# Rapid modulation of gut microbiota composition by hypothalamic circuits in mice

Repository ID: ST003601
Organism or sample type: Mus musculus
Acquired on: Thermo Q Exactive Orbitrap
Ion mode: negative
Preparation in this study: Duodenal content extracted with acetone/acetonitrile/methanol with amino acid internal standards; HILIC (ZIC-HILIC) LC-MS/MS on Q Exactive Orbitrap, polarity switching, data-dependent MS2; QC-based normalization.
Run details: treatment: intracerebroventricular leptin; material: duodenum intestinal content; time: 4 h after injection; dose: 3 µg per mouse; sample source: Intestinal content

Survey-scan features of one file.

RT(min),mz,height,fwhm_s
4.83,243.9924,1.2e5,20
4.83,183.0007,1.2e5,16
4.83,249.0614,1.1e5,26
4.83,702.3670,1.1e5,16
4.83,191.0106,9.1e4,85
4.83,124.0164,9.1e4,72
4.83,145.0631,8.9e4,23
4.83,153.0206,7.8e4,13
4.83,126.0209,7.8e4,59
4.83,150.0363,7.8e4,56
4.83,82.9465,7.6e4,49
4.83,318.9631,7.4e4,36
4.83,499.2728,7.3e4,20
4.83,220.0829,6.6e4,13
4.83,379.0985,6.6e4,29
4.83,232.0290,6.4e4,20
4.83,191.0572,5.3e4,59
4.83,171.0786,4.9e4,203
4.83,128.0188,4.9e4,39
4.83,265.1478,4.8e4,36
4.83,190.0190,4.7e4,16
4.83,148.0251,4.6e4,72
4.83,92.9755,4.2e4,147
4.83,158.0107,3.9e4,16
4.83,313.2386,3.2e4,62
4.88,207.0517,8.2e5,16
4.88,80.9752,7.4e5,56
4.88,91.0014,6.5e5,42
4.88,134.8662,6.1e5,26
4.88,175.0258,4.8e5,42
4.88,169.0517,4.3e5,36
4.88,99.0097,3.4e5,46
4.88,136.8644,3.1e5,23
4.88,157.0284,3.0e5,13
4.88,231.9319,2.5e5,49
4.88,245.9842,2.4e5,46
4.88,211.0291,2.2e5,42
4.88,259.0223,1.9e5,20
4.88,167.0572,1.9e5,13
4.88,241.0125,1.8e5,39
4.88,208.9863,1.4e5,29
4.88,363.1300,1.4e5,20
4.88,122.9771,1.4e5,42
4.88,332.1465,1.3e5,16
4.88,256.0593,1.3e5,13
4.88,224.0570,1.3e5,16
4.88,162.8404,1.3e5,16
4.88,177.0414,1.2e5,33
4.88,189.0414,1.1e5,26
4.88,311.9951,9.6e4,13
4.88,525.2697,9.4e4,16
4.88,189.0049,7.7e4,26
4.88,368.1224,7.5e4,16
4.88,138.9720,7.4e4,26
4.88,268.0307,7.3e4,26
4.88,380.1750,7.3e4,49
4.88,112.9828,7.2e4,16
4.88,351.1316,7.2e4,42
4.88,156.0064,6.9e4,36
4.88,740.5238,6.8e4,23
4.88,195.0341,6.8e4,30
4.88,410.1681,6.7e4,29
4.88,247.0396,6.7e4,42
4.88,168.0159,6.4e4,20
4.88,387.1677,6.1e4,13
4.88,261.0193,6.1e4,16
4.88,137.0005,6.0e4,75
4.88,191.9949,5.8e4,141
4.88,159.0674,5.8e4,56
4.88,417.1767,5.5e4,16
4.88,160.0627,5.4e4,42
4.88,138.8614,5.1e4,20
4.88,164.9874,5.1e4,13
4.88,365.0486,4.7e4,29
4.88,164.0478,4.1e4,52
4.88,704.2975,4.0e4,23
4.88,392.1198,3.8e4,16
4.88,138.0573,3.6e4,20
4.94,375.1315,4.3e5,16
4.94,440.1693,4.0e5,13
4.94,133.0155,3.9e5,33
4.94,411.1080,3.4e5,13
4.94,255.0885,3.4e5,16
4.94,237.0255,3.2e5,49
4.94,467.1886,2.6e5,13
4.94,111.0101,2.1e5,69
4.94,392.1388,2.0e5,39
4.94,191.0205,1.7e5,33
4.94,738.5094,1.5e5,26
4.94,327.0754,1.4e5,16
4.94,392.1750,1.3e5,30
4.94,211.0022,1.2e5,29
4.94,160.8432,1.2e5,16
4.94,438.1264,1.2e5,16
4.94,245.1142,1.1e5,13
4.94,297.0464,1.1e5,26
4.94,196.9767,1.1e5,26
4.94,123.0465,9.5e4,13
4.94,530.2790,9.3e4,36
4.94,419.1922,9.2e4,16
4.94,305.0126,9.0e4,36
4.94,359.1573,9.0e4,20
4.94,413.1049,8.7e4,13
4.94,139.0049,8.2e4,46
4.94,80.9655,7.9e4,23
4.94,330.1307,7.6e4,26
4.94,72.9933,7.6e4,46
4.94,577.1599,7.1e4,30
4.94,218.0131,5.9e4,29
4.94,311.1685,5.8e4,56
4.94,224.1297,5.7e4,20
4.94,125.0005,5.1e4,72
4.94,212.9996,4.7e4,82
4.94,153.0239,4.4e4,16
4.94,325.1846,3.8e4,69
4.94,162.0320,3.5e4,26
4.94,187.9424,3.3e4,29
4.94,128.9608,3.2e4,62
4.99,202.0728,6.1e5,20
4.99,225.0079,4.1e5,33
4.99,90.9806,1.4e5,16
4.99,239.0597,1.4e5,36
4.99,183.0053,1.2e5,30
4.99,159.0312,1.0e5,33
4.99,94.0054,1.0e5,242
4.99,100.0049,8.4e4,33
4.99,127.0162,7.7e4,65
4.99,238.0207,4.3e4,36
5.04,132.9931,8.8e5,88
5.04,61.9864,1.2e5,26
5.04,126.9542,8.3e4,23
5.04,337.1506,8.1e4,16
5.04,806.3934,7.9e4,16
5.04,228.0517,6.7e4,26
5.04,182.9240,6.0e4,75
5.04,265.0673,5.6e4,13
5.04,140.9875,5.4e4,49
5.04,192.0345,4.6e4,26
5.04,178.0270,3.2e4,95
5.10,349.0891,6.5e5,13
5.10,357.0555,4.5e5,13
5.10,756.3421,4.4e5,16
5.10,333.0941,3.9e5,16
5.10,371.0057,3.0e5,13
5.10,182.9808,2.9e5,33
5.10,187.0038,2.3e5,17
5.10,373.0030,1.9e5,13
5.10,200.0570,1.8e5,13
5.10,443.1319,1.4e5,13
5.10,110.0260,1.3e5,16
5.10,714.5096,1.1e5,33
5.10,539.1810,1.0e5,23
5.10,140.0365,9.7e4,20
5.10,151.0169,9.5e4,20
5.10,615.3403,8.1e4,16
5.10,126.0322,7.5e4,43
5.10,189.0005,6.7e4,13
5.10,110.0009,6.2e4,180
5.10,151.0402,4.9e4,16
5.10,327.2335,4.8e4,131
5.10,126.9304,4.6e4,59
5.10,156.0676,3.5e4,39
5.15,303.0595,9.4e5,13
5.15,214.0224,8.2e5,17
5.15,152.0243,8.0e5,13
5.15,257.0527,2.3e5,17
5.15,113.9902,2.3e5,216
5.15,197.0323,1.7e5,13
5.15,664.3030,1.7e5,20
5.15,108.0213,1.3e5,13
5.15,362.1027,8.8e4,23
5.15,265.0188,7.3e4,13
5.15,183.0564,6.8e4,82
5.15,182.9215,4.0e4,43
5.15,229.0876,3.8e4,131
5.15,221.0018,3.5e4,16
5.21,182.9980,3.1e5,29
5.21,229.0064,2.2e5,108
5.21,158.0469,2.1e5,23
5.21,503.1558,1.2e5,17
5.21,162.0241,4.2e4,20
5.21,192.0675,3.1e4,23
5.21,244.9857,3.0e4,23
5.21,188.0107,2.8e4,33
5.26,188.0936,1.1e5,13
5.26,144.1041,7.4e4,16
5.26,269.0453,5.3e4,13
5.26,437.2676,4.9e4,20
5.32,68.9958,9.3e5,29
5.32,183.0007,1.1e5,16
5.32,236.0529,9.2e4,13
5.32,343.0101,8.8e4,33
5.32,155.0475,8.5e4,23
5.32,707.3167,7.8e4,43
5.32,391.1547,6.6e4,33
5.32,432.1887,5.1e4,13
5.32,497.2039,5.0e4,16
5.32,182.9251,4.0e4,23
5.32,335.1351,3.5e4,16
5.32,133.9965,3.4e4,26
5.32,228.9032,3.2e4,33
5.38,86.0001,9.3e5,13
5.38,129.0207,7.6e5,59
5.38,132.8691,6.5e5,20
5.38,183.0053,1.0e5,36
5.38,325.2388,4.2e4,56
5.38,158.9921,3.9e4,29
5.38,160.8431,3.8e4,13
5.38,138.8614,3.1e4,29
5.38,162.0319,2.8e4,23
5.43,134.8663,3.4e5,33
5.43,136.8644,1.8e5,33
5.43,251.0785,1.7e5,16
5.43,401.1570,7.9e4,16
5.43,180.9917,7.2e4,13
5.43,514.5999,4.8e4,20
5.43,182.9756,4.8e4,36
5.43,356.1470,3.7e4,13
5.43,555.3193,3.0e4,26
5.48,185.0574,1.0e5,19
5.48,389.1219,5.4e4,16
5.54,230.9982,3.7e5,88
5.59,91.0013,6.0e5,52
5.59,91.9904,1.0e5,29
5.59,245.0779,7.8e4,16
5.65,217.0834,5.0e4,16
5.70,168.9822,1.5e5,19
5.70,71.7951,3.1e4,29
5.70,194.9895,2.4e4,29
5.75,408.0906,2.7e5,16
5.75,91.0283,1.3e5,16
5.75,277.9977,8.1e4,26
5.75,514.2114,7.6e4,29
5.81,473.1458,4.2e5,13
5.81,391.1550,9.0e4,13
5.81,516.2395,5.3e4,26
5.81,84.9436,2.7e4,42
5.86,515.3034,7.0e5,39
5.86,515.3192,2.9e5,29
5.86,514.2222,2.3e5,36
5.86,514.3587,1.4e5,26
5.92,128.5745,7.0e5,32
5.92,128.8252,1.8e5,29
5.92,556.3324,1.4e5,29
5.92,514.5945,1.2e5,23
5.92,271.1276,9.8e4,39
5.92,337.0390,8.3e4,39
5.92,480.2757,6.4e4,23
5.92,79.9566,4.5e4,36
5.92,180.0344,4.5e4,55
5.97,547.2946,8.7e4,13
5.97,188.0361,4.5e4,20
5.97,79.9545,3.1e4,39
6.02,91.9910,1.4e5,13
6.08,128.0705,4.4e5,13
6.08,336.1123,1.9e5,20
6.08,229.0833,6.0e4,13
6.13,528.2629,4.2e5,16
6.13,338.1280,2.4e5,13
6.13,182.9816,2.0e5,66
6.13,237.0075,1.2e5,16
6.13,94.0054,6.7e4,50
6.13,296.9815,4.7e4,16
6.13,179.0574,3.6e4,46
6.19,254.0151,8.1e5,16
6.19,247.0935,7.6e5,13
6.19,68.9958,6.4e5,26
6.19,86.0001,6.3e5,33
6.19,175.0257,5.4e5,13
6.19,132.8691,5.4e5,23
6.19,266.0628,4.0e5,13
6.19,134.8663,3.1e5,23
6.19,134.0188,3.1e5,33
6.19,166.9947,2.9e5,59
6.19,173.0576,2.7e5,13
6.19,182.9979,2.2e5,30
6.19,254.9815,2.1e5,13
6.19,66.0098,1.9e5,33
6.19,170.9437,1.8e5,13
6.19,136.8644,1.6e5,16
6.19,124.9563,1.5e5,36
6.19,231.9319,1.1e5,33
6.19,177.0414,9.1e4,20
6.19,147.0310,8.6e4,20
6.19,83.0256,7.9e4,13
6.19,169.0517,7.3e4,10
6.19,499.2930,7.0e4,33
6.19,178.9782,6.1e4,59
6.19,366.9849,5.9e4,16
6.19,182.0468,5.9e4,26
6.19,204.0340,4.6e4,26
6.19,145.0518,4.0e4,50
6.19,138.0209,3.7e4,30
6.19,220.9630,2.6e4,33
6.24,199.0385,6.9e5,13
6.24,555.2736,4.5e5,13
6.24,706.3138,4.4e5,23
6.24,762.3883,3.9e5,10
6.24,395.0815,1.2e5,10
6.24,225.0078,1.1e5,10
6.24,379.0972,5.7e4,13
6.24,154.9998,5.2e4,26
6.24,118.0172,4.2e4,43
6.24,144.9929,3.9e4,50
6.24,205.0358,3.7e4,30
6.24,73.9708,3.4e4,43
6.30,525.2696,1.7e5,16
6.30,244.0940,9.4e4,20
6.30,514.3585,9.0e4,16
6.30,759.3898,7.9e4,13
6.30,192.0675,4.6e4,43
6.30,221.0305,4.1e4,46
6.30,187.0985,2.8e4,13
6.30,244.9856,2.7e4,30
6.35,128.5745,4.4e5,23
6.35,507.2731,3.6e5,17
6.35,515.3193,2.4e5,26
6.35,91.9910,1.5e5,13
6.35,509.2881,1.3e5,17
6.35,515.2368,7.9e4,13
6.35,365.1394,7.5e4,23
6.35,182.9244,3.5e4,20
6.35,91.0187,3.3e4,36
6.35,136.0357,2.9e4,40
6.35,84.0097,2.4e4,33
6.41,539.1224,2.8e5,13
6.41,280.6220,1.4e5,13
6.41,279.6143,1.2e5,17
6.41,229.0075,1.0e5,27
6.41,772.5323,9.1e4,20
6.41,91.0289,7.8e4,30
6.41,92.9755,4.6e4,43
6.41,121.0307,4.5e4,39
6.41,228.9012,3.0e4,33
6.46,528.2991,9.7e5,13
6.46,774.5476,3.3e5,13
6.46,511.3039,2.0e5,13
6.46,216.0994,1.9e5,13
6.46,514.2004,6.9e4,23
6.46,278.6064,6.3e4,13
6.46,140.9874,6.1e4,36
6.46,778.5780,5.9e4,13
6.46,193.0724,5.1e4,20
6.46,182.9223,3.9e4,50
6.52,746.5143,5.7e5,17
6.52,750.5480,3.4e5,13
6.52,704.2983,2.6e5,10
6.52,469.2571,1.8e5,13
6.52,206.9973,9.5e4,13
6.52,394.1542,6.8e4,26
6.52,135.0198,4.9e4,40
6.52,239.0777,4.2e4,27
6.52,118.9054,4.0e4,30
6.57,722.5148,5.1e5,13
6.57,790.5419,4.4e5,17
6.57,764.5271,2.7e5,10
6.57,161.0103,2.1e5,17
6.57,91.0278,1.7e5,27
6.57,545.2785,1.3e5,13
6.57,168.9822,6.6e4,13
6.63,762.5117,3.4e5,10
6.63,885.5524,2.4e5,17
6.63,857.5224,1.2e5,26
6.63,776.5611,8.0e4,17
6.63,94.0121,3.2e4,23
6.63,153.0316,2.7e4,27
6.68,151.0272,6.5e5,13
6.68,738.5094,5.7e5,10
6.68,194.9975,3.9e5,13
6.68,740.5235,3.1e5,13
6.68,193.0361,3.4e4,13
6.68,423.2751,3.3e4,27
6.68,91.0232,2.8e4,23
6.74,139.0081,2.9e5,13
6.74,80.9655,2.8e5,13
6.74,302.5986,1.9e5,13
6.80,714.5089,4.4e5,13
6.80,112.9897,6.8e4,56
6.85,271.1272,1.2e5,26
6.90,861.5535,6.0e5,13
6.90,92.0106,5.3e4,138
6.96,173.0100,7.6e5,33
6.96,128.8252,5.0e5,19
6.96,514.5979,3.5e5,16
6.96,498.2498,1.2e5,19
6.96,79.9554,7.7e4,58
6.96,79.9533,6.9e4,16
7.01,287.6117,8.5e5,10
7.01,513.9818,2.2e5,16
7.01,496.2708,1.5e5,23
7.01,89.0234,1.1e5,19
7.01,129.0748,6.4e4,13
7.01,453.3059,5.9e4,49
7.06,99.0096,3.9e5,39
7.06,437.2677,7.6e4,45
7.06,115.0413,3.4e4,39
7.12,243.1715,7.3e5,13
7.12,73.0296,6.4e5,13
7.12,130.0521,6.3e5,16
7.12,257.0780,5.4e5,10
